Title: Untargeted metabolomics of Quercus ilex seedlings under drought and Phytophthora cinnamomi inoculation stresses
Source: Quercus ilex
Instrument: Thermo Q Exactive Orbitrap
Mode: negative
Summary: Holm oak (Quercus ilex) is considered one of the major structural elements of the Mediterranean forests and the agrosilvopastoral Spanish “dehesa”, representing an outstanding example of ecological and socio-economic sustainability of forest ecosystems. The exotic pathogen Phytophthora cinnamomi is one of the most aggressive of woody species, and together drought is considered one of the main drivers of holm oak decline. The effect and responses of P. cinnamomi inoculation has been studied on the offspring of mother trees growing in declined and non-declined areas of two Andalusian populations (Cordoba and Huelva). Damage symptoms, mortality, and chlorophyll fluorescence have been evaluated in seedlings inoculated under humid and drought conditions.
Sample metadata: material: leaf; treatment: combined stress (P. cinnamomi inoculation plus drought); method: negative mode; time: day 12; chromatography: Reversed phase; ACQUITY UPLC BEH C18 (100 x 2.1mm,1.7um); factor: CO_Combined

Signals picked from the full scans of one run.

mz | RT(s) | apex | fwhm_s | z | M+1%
112.986 | 155 | 2.6e8 | 4 | - | -
112.986 | 159 | 2.7e8 | 4 | - | -
116.928 | 159 | 1.5e7 | 6 | - | -
96.970 | 160 | 6.4e7 | 8 | - | -
96.970 | 163 | 6.3e7 | 4 | - | -
116.928 | 164 | 1.4e7 | 3 | - | -
112.985 | 166 | 2.8e8 | 1 | - | -
96.970 | 166 | 6.9e7 | 2 | - | -
96.970 | 167 | 6.7e7 | 4 | - | -
116.928 | 167 | 1.5e7 | 4 | - | -
96.970 | 169 | 5.7e7 | 2 | - | -
112.986 | 171 | 2.7e8 | 3 | - | -
96.970 | 171 | 6.4e7 | 6 | - | -
116.928 | 174 | 1.4e7 | 8 | - | -
112.986 | 175 | 2.9e8 | 4 | - | -
112.986 | 179 | 3.1e8 | 6 | - | -
116.928 | 179 | 1.3e7 | 21 | - | -
96.970 | 181 | 4.9e7 | 7 | - | -
112.986 | 182 | 2.8e8 | 2 | - | -
536.070 | 182 | 9.7e6 | 4 | 2 | 53
325.056 | 183 | 2.7e7 | 5 | 1 | 15
112.986 | 185 | 3.2e8 | 1 | 1 | 2
451.146 | 188 | 1.8e7 | 4 | 1 | 20
593.130 | 189 | 1.0e7 | 5 | 1 | 32
325.056 | 191 | 2.2e7 | 3 | 1 | 15
301.056 | 191 | 4.0e7 | 4 | 1 | 13
96.970 | 191 | 3.1e7 | 3 | - | -
153.056 | 193 | 1.1e7 | 5 | 1 | 8
112.986 | 198 | 2.7e8 | 3 | 1 | 2
783.069 | 199 | 1.1e7 | 3 | 1 | 38
483.078 | 200 | 1.1e7 | 3 | 1 | 23
112.986 | 200 | 2.5e8 | 7 | - | -
117.056 | 201 | 1.2e7 | 4 | 1 | 5
576.127 | 201 | 1.0e7 | 3 | 2 | 63
96.970 | 202 | 2.8e7 | 2 | - | -
435.093 | 203 | 2.1e7 | 3 | 1 | 20
751.152 | 203 | 2.3e7 | 2 | 1 | 39
463.088 | 204 | 2.3e7 | 6 | 1 | 23
602.063 | 205 | 1.6e8 | 3 | 2 | 62
651.051 | 205 | 1.1e7 | 3 | 2 | 61
96.970 | 208 | 3.4e7 | 3 | - | -
96.970 | 210 | 3.0e7 | 4 | - | -
865.198 | 218 | 1.1e7 | 4 | 1 | 53
153.019 | 219 | 2.2e7 | 3 | 1 | 7
112.985 | 223 | 2.4e8 | 13 | 1 | 2
675.111 | 223 | 1.6e7 | 7 | 1 | 34
577.135 | 225 | 3.0e8 | 6 | 1 | 32
863.204 | 225 | 1.4e7 | 3 | 1 | 48
285.062 | 227 | 9.8e7 | 4 | 1 | 13
865.199 | 228 | 5.6e7 | 3 | 1 | 48
603.070 | 230 | 3.5e7 | 3 | 2 | 63
96.970 | 231 | 2.1e7 | 3 | - | -
720.159 | 231 | 1.2e7 | 5 | 2 | 83
112.986 | 232 | 2.2e8 | 4 | - | -
633.073 | 233 | 1.2e7 | 4 | 1 | 27
865.199 | 234 | 2.4e7 | 3 | 1 | 50
602.063 | 235 | 6.5e7 | 2 | 2 | 61
576.127 | 235 | 1.1e7 | 3 | 2 | 66
325.048 | 237 | 7.3e7 | 4 | 1 | 16
116.928 | 237 | 2.0e7 | 5 | - | -
289.072 | 238 | 1.9e9 | 3 | 1 | 16
579.151 | 238 | 6.3e8 | 3 | 1 | 32
387.049 | 238 | 1.5e8 | 4 | 1 | 17
403.064 | 238 | 9.4e7 | 3 | 1 | 19
335.077 | 238 | 8.4e7 | 5 | 1 | 17
137.024 | 238 | 2.4e7 | 3 | 1 | 9
327.045 | 238 | 2.3e7 | 4 | 1 | 19
287.056 | 238 | 1.8e7 | 5 | 1 | 15
577.135 | 238 | 1.8e7 | 3 | 1 | 34
352.067 | 238 | 1.0e7 | 3 | 1 | 16
627.172 | 239 | 4.2e7 | 2 | 1 | 34
357.059 | 239 | 1.1e7 | 5 | 1 | 22
151.040 | 239 | 1.1e7 | 33 | - | -
337.093 | 240 | 1.6e8 | 3 | 1 | 16
112.985 | 241 | 2.0e8 | 7 | 1 | 2
329.088 | 242 | 2.4e7 | 3 | 1 | 15
561.140 | 243 | 1.5e7 | 3 | 1 | 34
96.969 | 244 | 2.3e7 | 5 | - | -
112.986 | 244 | 2.3e8 | 4 | 1 | 2
405.050 | 244 | 1.4e7 | 3 | 1 | 17
96.970 | 245 | 2.4e7 | 1 | - | -
593.130 | 246 | 1.1e7 | 3 | 1 | 34
96.970 | 246 | 2.5e7 | 7 | - | -
576.127 | 248 | 1.9e7 | 4 | 2 | 64
577.136 | 251 | 5.4e7 | 3 | 1 | 31
401.109 | 251 | 3.2e7 | 3 | 1 | 19
323.135 | 251 | 1.0e7 | 3 | 1 | 14
483.114 | 252 | 2.1e7 | 3 | 1 | 20
112.986 | 253 | 2.5e8 | 5 | - | -
603.070 | 255 | 1.1e7 | 3 | 2 | 64
865.199 | 256 | 2.2e7 | 6 | 1 | 50
417.104 | 257 | 7.6e7 | 3 | 1 | 18
285.062 | 258 | 1.6e7 | 3 | 1 | 14
453.104 | 260 | 2.5e7 | 4 | 1 | 22
729.147 | 261 | 4.7e7 | 3 | 1 | 40
443.192 | 262 | 2.1e7 | 3 | 1 | 23
437.109 | 264 | 5.7e7 | 3 | 1 | 22
112.986 | 265 | 2.3e8 | 3 | - | -
729.146 | 266 | 1.6e7 | 3 | 1 | 41
527.065 | 267 | 1.2e7 | 3 | 2 | 57
